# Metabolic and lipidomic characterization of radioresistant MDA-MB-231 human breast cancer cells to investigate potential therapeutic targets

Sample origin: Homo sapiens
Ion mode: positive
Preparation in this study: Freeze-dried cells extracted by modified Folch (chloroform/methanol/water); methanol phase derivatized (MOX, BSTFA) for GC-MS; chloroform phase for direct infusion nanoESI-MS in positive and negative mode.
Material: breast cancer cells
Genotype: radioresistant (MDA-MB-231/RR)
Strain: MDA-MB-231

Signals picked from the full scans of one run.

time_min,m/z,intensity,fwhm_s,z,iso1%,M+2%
1.80,612.2,2.6e4,3,-,-,-
1.80,1169.3,2.4e4,5,-,-,-
1.80,775.4,2.4e4,2,-,-,-
1.80,782.2,2.1e4,1,-,-,-
1.80,592.9,3.8e4,1,-,-,-
1.80,797.9,2.9e4,8,-,-,-
1.80,732.0,2.6e4,1,-,-,-
1.80,744.4,2.5e4,10,-,-,-
1.80,831.9,2.5e4,12,-,-,-
1.80,775.6,2.2e4,3,-,-,-
1.80,631.0,2.1e4,7,-,-,-
1.80,1042.4,2.1e4,1,-,-,-
1.80,576.6,4.4e4,13,-,-,-
1.80,532.2,4.2e4,8,-,-,-
1.80,768.5,3.7e4,7,-,-,-
1.80,593.8,3.6e4,3,-,-,-
1.80,563.5,3.2e4,2,-,-,-
1.80,815.1,3.0e4,4,-,-,-
1.80,774.0,2.7e4,3,-,-,-
1.80,641.1,2.5e4,3,-,-,-
1.80,533.2,2.4e4,4,-,-,-
1.80,793.0,2.4e4,6,1,75,-
1.80,1037.3,2.1e4,3,-,-,-
1.80,823.8,2.0e4,3,-,-,-
1.81,733.2,2.5e4,1,-,-,-
1.81,811.2,2.1e4,5,-,-,-
1.81,784.7,3.9e4,10,-,-,-
1.81,759.6,3.4e4,8,-,-,-
1.81,814.5,2.9e4,8,-,-,-
1.81,718.3,2.6e4,3,-,-,-
1.81,747.3,2.4e4,9,-,-,-
1.81,598.2,2.2e4,5,-,-,-
1.81,1039.6,2.2e4,5,-,-,-
1.81,758.2,3.2e4,7,-,-,-
1.81,629.0,2.8e4,9,-,-,-
1.81,744.7,2.3e4,1,-,-,-
1.81,820.8,3.3e4,11,-,-,-
1.81,811.5,2.3e4,1,-,-,-
1.81,812.3,2.3e4,12,-,-,-
1.81,579.0,4.1e4,4,-,-,-
1.81,746.5,3.5e4,6,-,-,-
1.81,684.1,2.8e4,3,-,-,-
1.81,508.5,2.8e4,3,-,-,-
1.81,810.7,2.7e4,5,-,-,-
1.81,763.7,2.2e4,2,-,-,-
1.81,537.0,2.2e4,5,-,-,-
1.81,616.7,2.1e4,7,-,-,-
1.81,896.9,2.0e4,2,-,-,-
1.82,776.4,4.3e4,1,-,-,-
1.82,613.4,2.7e4,2,-,-,-
1.82,762.9,2.2e4,2,-,-,-
1.82,810.6,3.0e4,6,-,-,-
1.82,822.9,2.8e4,8,-,-,-
1.82,685.1,2.4e4,5,-,-,-
1.82,783.5,2.1e4,7,-,-,-
1.82,985.7,3.1e4,6,-,-,-
1.82,581.0,2.5e4,3,-,-,-
1.82,833.5,2.4e4,4,-,-,-
1.82,485.0,2.1e4,3,-,-,-
1.82,768.6,2.0e4,1,-,-,-
1.82,835.2,3.2e4,2,1,81,-
1.82,628.6,2.5e4,7,-,-,-
1.82,798.0,2.5e4,3,-,-,-
1.82,1168.4,2.4e4,7,1,75,-
1.82,850.1,2.3e4,4,-,-,-
1.82,825.3,2.3e4,2,-,-,-
1.82,668.1,2.0e4,6,-,-,-
1.82,615.1,3.2e4,6,-,-,-
1.82,564.2,2.5e4,3,-,-,-
1.82,721.0,2.5e4,3,-,-,-
1.82,1036.9,2.5e4,2,-,-,-
1.82,1044.3,2.1e4,2,-,-,-
1.82,806.6,2.1e4,5,-,-,-
1.82,1056.6,2.0e4,1,-,-,-
1.83,591.8,3.3e4,4,-,-,-
1.83,596.3,2.9e4,5,-,-,-
1.83,565.0,2.4e4,7,-,-,-
1.83,814.2,2.1e4,2,-,-,-
1.83,831.5,2.0e4,4,-,-,-
1.83,522.8,2.0e4,1,-,-,-
1.83,734.6,3.4e4,5,-,-,-
1.83,612.3,3.2e4,1,-,-,-
1.83,607.1,2.9e4,1,-,-,-
1.83,720.6,3.9e4,1,-,-,-
1.83,733.5,3.1e4,9,-,-,-
1.83,703.4,2.9e4,12,-,-,-
1.83,985.1,2.8e4,4,-,-,-
1.83,640.0,2.5e4,7,-,-,-
1.83,1034.2,2.5e4,3,-,-,-
1.83,813.5,2.2e4,6,-,-,-
1.83,1009.4,4.2e4,5,-,-,-
1.83,1130.3,3.8e4,1,-,-,-
1.83,896.1,2.8e4,7,-,-,-
1.83,830.5,2.3e4,5,-,-,-
1.83,734.9,2.1e4,2,-,-,-
1.83,719.4,2.0e4,4,-,-,-
1.84,624.9,4.3e4,7,-,-,-
1.84,896.4,2.6e4,5,-,-,-
1.84,809.2,2.5e4,9,-,-,-
1.84,730.5,2.3e4,8,-,-,-
